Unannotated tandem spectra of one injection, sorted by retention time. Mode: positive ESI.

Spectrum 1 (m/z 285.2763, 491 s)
  m/z (Th)     I(rel)
=====================
   95.0833          6
  103.0714         12
  177.1664          4
  178.1674          7
  189.1589          6
  238.0764          7
  240.2287         15
  247.2349          4
  279.9001          6
  283.2597          4
  285.2751        100

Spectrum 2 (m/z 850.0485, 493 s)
  m/z (Th)     I(rel)
=====================
  299.9229          7
  329.9675          8
  357.1875          8
  407.2798         10
  425.3637          8
  431.9260         11
  436.9273          8
  451.9325          7
  478.3148          8
  547.3336          7
  563.9542         12
  583.9395          8
  675.9705         14
  676.0154         12
  808.0004        100
  808.9983         14
  847.5386         11
  850.0519         28

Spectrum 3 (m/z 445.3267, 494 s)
  m/z (Th)     I(rel)
=====================
  105.0729         18
  233.0772          6
  239.2284         16
  315.2989         13
  344.9540         15
  360.0177         20
  399.2596         12
  406.3091         17
  411.3034         11
  427.2676          5
  443.2762        100
  443.3504         11
  445.3275         59

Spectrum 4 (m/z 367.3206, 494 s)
  m/z (Th)     I(rel)
=====================
   97.0665         10
   97.0977          8
  143.1056          9
  191.1794          9
  229.1937         10
  251.0855          9
  255.2048          8
  283.2607          7
  285.0646          6
  291.1941          9
  296.1379          8
  303.2869          6
  309.1384          7
  310.3072          7
  323.2827          7
  349.2938          8
  365.1315         50
  367.3215        100

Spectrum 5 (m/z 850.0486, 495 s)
  m/z (Th)     I(rel)
=====================
   87.0393          6
  160.1153          8
  165.0893          6
  227.9218          6
  228.9063          9
  249.1732          6
  265.2545          6
  299.9240          9
  369.9455          6
  408.1362          7
  448.2668          6
  464.2704          6
  503.9672          7
  543.9492         11
  675.9725         18
  807.9987        100
  809.0143          8
  850.0451         32

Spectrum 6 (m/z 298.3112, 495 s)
  m/z (Th)     I(rel)
=====================
   85.0972         10
  111.1098          6
  125.1322          7
  127.1449          6
  170.1942          6
  181.0806          2
  195.0940          5
  197.2382          7
  229.2143         12
  239.2832          6
  257.2517         14
  258.2493         10
  281.2525          5
  298.3068        100

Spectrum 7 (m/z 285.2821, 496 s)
  m/z (Th)     I(rel)
=====================
   88.0766         32
  111.1148         41
  121.0979          9
  129.0614         48
  227.8925         29
  243.0896         30
  243.2331         21
  249.0323         33
  283.3108         38
  285.2796        100

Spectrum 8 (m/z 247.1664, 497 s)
  m/z (Th)     I(rel)
=====================
  124.0854        100
  189.1210         26
  206.1396         59
  229.1939         16

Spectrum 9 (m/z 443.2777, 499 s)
  m/z (Th)     I(rel)
=====================
  123.1213         63
  170.0710         42
  191.1020        100
  217.1519         20
  251.1211         33
  297.1798         27
  440.3443         65
  441.3301         41
  441.3743         11

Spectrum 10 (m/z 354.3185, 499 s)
  m/z (Th)     I(rel)
=====================
  151.1417         18
  167.1447         17
  183.1373         23
  194.0897         19
  211.2041         37
  242.2190         23
  265.1102         18
  275.2841         48
  312.2996         30
  319.3408         21
  321.2717         20
  327.2888         48
  328.2928         27
  331.2983         89
  332.3081         27
  352.1797         18
  352.3566         19
  354.3157        100

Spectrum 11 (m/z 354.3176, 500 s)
  m/z (Th)     I(rel)
=====================
  135.1109         16
  169.1566         18
  175.1477         17
  219.1988         11
  230.1339         16
  249.2224         15
  253.2854         14
  262.2301         15
  263.1670         16
  271.2300         24
  310.3062         22
  313.2925         34
  314.2918         11
  331.2979        100
  332.3067         27
  333.3225         16
  352.3648         14
  354.3141         64

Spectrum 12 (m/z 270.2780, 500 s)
  m/z (Th)     I(rel)
=====================
  237.2214         86
  241.1415        100
  242.1084         70
  253.1321         94
  268.2653         72

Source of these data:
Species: Homo sapiens
Instrument: maXis
Preparation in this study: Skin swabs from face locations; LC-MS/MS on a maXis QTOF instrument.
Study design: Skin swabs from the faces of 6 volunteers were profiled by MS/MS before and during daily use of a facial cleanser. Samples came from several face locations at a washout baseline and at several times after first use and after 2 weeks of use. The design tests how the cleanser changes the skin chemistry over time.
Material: facial skin swab
Treatment: Colgate facial cleanser
Time: day 14, 24 hours after use
Dataset: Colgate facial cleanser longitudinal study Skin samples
